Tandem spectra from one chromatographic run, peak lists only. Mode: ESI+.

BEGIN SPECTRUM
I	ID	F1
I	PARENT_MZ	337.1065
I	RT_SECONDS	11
m/z интенсивность
84.9603 400
140.9168 194
158.9276 678
160.9251 185
170.9274 199
176.9389 284
186.9225 406
188.9188 410
204.9343 213
214.9179 999
218.9102 188
232.9283 745
234.9608 173
250.9401 695
END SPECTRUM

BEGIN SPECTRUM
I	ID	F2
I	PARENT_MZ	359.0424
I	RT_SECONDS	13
m/z интенсивность
126.9743 67
132.0031 227
146.0195 132
189.0620 61
199.9908 394
204.0243 231
243.0340 72
255.0334 237
257.0480 195
269.0485 999
270.0526 82
301.0378 352
315.0522 70
359.0439 626
END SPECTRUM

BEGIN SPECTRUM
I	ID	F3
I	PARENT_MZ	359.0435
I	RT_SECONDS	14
m/z интенсивность
126.9749 68
132.0036 250
146.0190 109
175.0460 66
199.9910 377
204.0243 273
226.0059 65
243.0333 79
255.0319 225
257.0490 173
269.0486 999
301.0384 368
315.0553 82
359.0441 620
END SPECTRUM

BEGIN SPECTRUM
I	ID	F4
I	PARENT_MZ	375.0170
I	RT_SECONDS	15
m/z интенсивность
80.9472 214
112.8966 117
135.0032 540
164.9302 190
207.0472 162
219.9987 120
225.0531 288
243.0680 247
269.0439 214
285.0206 465
287.0560 432
305.0659 125
317.0071 159
375.0148 999
END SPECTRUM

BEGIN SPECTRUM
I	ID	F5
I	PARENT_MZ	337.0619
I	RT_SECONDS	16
m/z интенсивность
132.0035 544
138.0529 178
146.0188 383
175.0455 295
178.0089 238
189.0604 98
203.0771 307
204.0248 788
217.0547 117
221.0514 149
233.0507 210
261.0453 115
279.0571 738
337.0617 999
END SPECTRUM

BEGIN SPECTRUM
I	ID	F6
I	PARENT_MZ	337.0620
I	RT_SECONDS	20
m/z интенсивность
132.0033 290
146.0193 324
169.0361 999
175.0435 203
178.0088 142
203.0755 261
204.0258 512
221.0510 152
231.0570 192
243.0038 177
261.0150 157
279.0562 527
317.0587 150
337.0624 805
END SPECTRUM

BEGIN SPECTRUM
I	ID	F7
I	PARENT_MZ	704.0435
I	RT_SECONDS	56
m/z интенсивность
602.0224 109
644.0109 999
645.0092 141
END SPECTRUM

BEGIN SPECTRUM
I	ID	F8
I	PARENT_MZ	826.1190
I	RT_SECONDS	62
m/z интенсивность
188.0707 318
189.0735 42
205.0981 128
249.0624 46
622.0294 999
623.0342 146
END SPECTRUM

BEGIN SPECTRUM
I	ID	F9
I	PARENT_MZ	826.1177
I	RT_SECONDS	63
m/z интенсивность
188.0707 295
189.0741 58
205.0972 125
622.0284 999
623.0324 148
END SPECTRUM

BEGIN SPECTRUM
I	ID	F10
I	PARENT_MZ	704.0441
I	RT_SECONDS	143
m/z интенсивность
512.8325 50
582.0173 60
602.0216 148
644.0103 999
645.0104 70
685.9852 55
END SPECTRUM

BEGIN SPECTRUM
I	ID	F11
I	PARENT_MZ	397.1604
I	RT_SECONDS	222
m/z интенсивность
185.0808 5
361.1840 73
362.1848 11
397.1605 999
END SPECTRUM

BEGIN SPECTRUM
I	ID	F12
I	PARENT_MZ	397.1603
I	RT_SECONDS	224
m/z интенсивность
115.9590 8
169.0856 7
234.1474 5
259.1182 7
361.1850 61
362.1893 18
397.1610 999
END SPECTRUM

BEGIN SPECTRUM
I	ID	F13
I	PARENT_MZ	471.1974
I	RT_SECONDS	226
m/z интенсивность
113.0195 6
156.0758 5
259.1154 6
285.1296 6
361.1856 5
435.2221 101
436.2260 19
437.2243 6
471.1973 999
END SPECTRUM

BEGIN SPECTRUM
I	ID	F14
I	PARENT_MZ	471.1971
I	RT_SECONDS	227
m/z интенсивность
113.0209 6
156.0779 7
259.1173 11
435.2209 88
436.2259 24
437.2256 6
471.1968 999
END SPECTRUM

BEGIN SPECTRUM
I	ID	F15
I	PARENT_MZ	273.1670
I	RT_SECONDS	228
m/z интенсивность
84.9591 50
271.1518 214
273.1683 999
END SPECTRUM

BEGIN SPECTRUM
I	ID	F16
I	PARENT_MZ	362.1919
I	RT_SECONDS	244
m/z интенсивность
225.1634 299
267.1751 635
268.1754 230
362.1900 999
END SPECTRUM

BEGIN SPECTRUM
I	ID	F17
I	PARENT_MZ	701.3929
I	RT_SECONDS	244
m/z интенсивность
135.0019 19
644.0108 178
701.3934 999
END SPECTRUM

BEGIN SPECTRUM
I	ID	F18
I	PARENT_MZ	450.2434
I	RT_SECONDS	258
m/z интенсивность
217.0833 72
447.2358 45
447.7376 56
450.2438 999
END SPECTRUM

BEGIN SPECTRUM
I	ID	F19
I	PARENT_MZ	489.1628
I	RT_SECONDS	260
m/z интенсивность
345.1828 82
361.1803 35
417.2199 34
453.1892 83
455.1812 42
489.1641 999
END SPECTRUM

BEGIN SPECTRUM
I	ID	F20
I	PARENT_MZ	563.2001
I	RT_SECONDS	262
m/z интенсивность
183.1070 7
217.0815 8
345.1873 14
351.1254 5
353.1183 6
491.2451 20
491.2919 5
527.2248 77
528.2241 13
529.2291 20
530.2285 6
563.1996 999
END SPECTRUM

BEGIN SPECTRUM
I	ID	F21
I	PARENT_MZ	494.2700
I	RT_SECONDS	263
m/z интенсивность
453.1826 41
455.1832 77
491.1601 631
491.2619 26
491.7650 33
492.1637 182
492.2939 44
494.2693 999
END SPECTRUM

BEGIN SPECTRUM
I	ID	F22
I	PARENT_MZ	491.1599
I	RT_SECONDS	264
m/z интенсивность
345.1932 52
453.1849 133
455.1883 48
488.2837 326
489.1621 999
489.2864 112
491.1602 597
END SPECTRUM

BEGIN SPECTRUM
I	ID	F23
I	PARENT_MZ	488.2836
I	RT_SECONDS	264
m/z интенсивность
179.1084 41
271.1502 72
315.1534 51
345.1891 112
346.1905 33
417.2116 107
423.1763 48
453.1883 396
454.1869 55
455.1872 114
486.7415 47
488.2836 999
END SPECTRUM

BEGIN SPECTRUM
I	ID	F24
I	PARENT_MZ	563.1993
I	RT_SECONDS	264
m/z интенсивность
217.0341 64
389.2341 120
527.2344 100
563.1980 999
END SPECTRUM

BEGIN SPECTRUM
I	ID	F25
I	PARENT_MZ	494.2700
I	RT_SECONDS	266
m/z интенсивность
89.0591 55
385.0462 57
453.1855 47
455.1838 97
491.1608 999
492.1655 357
492.2980 58
494.2725 94
END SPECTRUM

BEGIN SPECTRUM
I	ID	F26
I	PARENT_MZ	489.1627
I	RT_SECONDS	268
m/z интенсивность
258.1138 14
453.1857 125
454.1937 25
455.1792 29
489.1630 999
END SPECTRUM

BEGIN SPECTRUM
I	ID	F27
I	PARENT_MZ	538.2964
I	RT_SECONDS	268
m/z интенсивность
535.2542 14
535.2913 17
536.2744 16
536.3096 14
538.2952 999
END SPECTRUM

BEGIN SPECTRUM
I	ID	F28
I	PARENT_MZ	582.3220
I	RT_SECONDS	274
m/z интенсивность
579.2966 70
582.3220 999
END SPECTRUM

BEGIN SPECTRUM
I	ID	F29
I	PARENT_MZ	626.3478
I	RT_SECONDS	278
m/z интенсивность
541.0076 112
559.0217 42
622.0300 42
623.0314 999
624.0358 294
END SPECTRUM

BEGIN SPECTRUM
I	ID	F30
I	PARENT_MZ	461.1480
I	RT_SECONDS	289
m/z интенсивность
112.9896 197
134.9994 53
149.0119 65
297.1237 98
298.1273 59
303.0862 98
315.0848 47
323.0986 141
341.1070 445
342.1086 114
359.1208 105
398.1394 54
415.1430 999
416.1464 193
END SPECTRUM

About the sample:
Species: Homo sapiens
MS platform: maXis
Preparation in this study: Plasma extracts analysed by reversed-phase C18 LC-MS/MS on a maXis QTOF in positive mode.
Material: blood plasma
Method: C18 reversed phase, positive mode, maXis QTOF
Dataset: ONR - Human-Plasma - QTOF
Tags: human, plasma
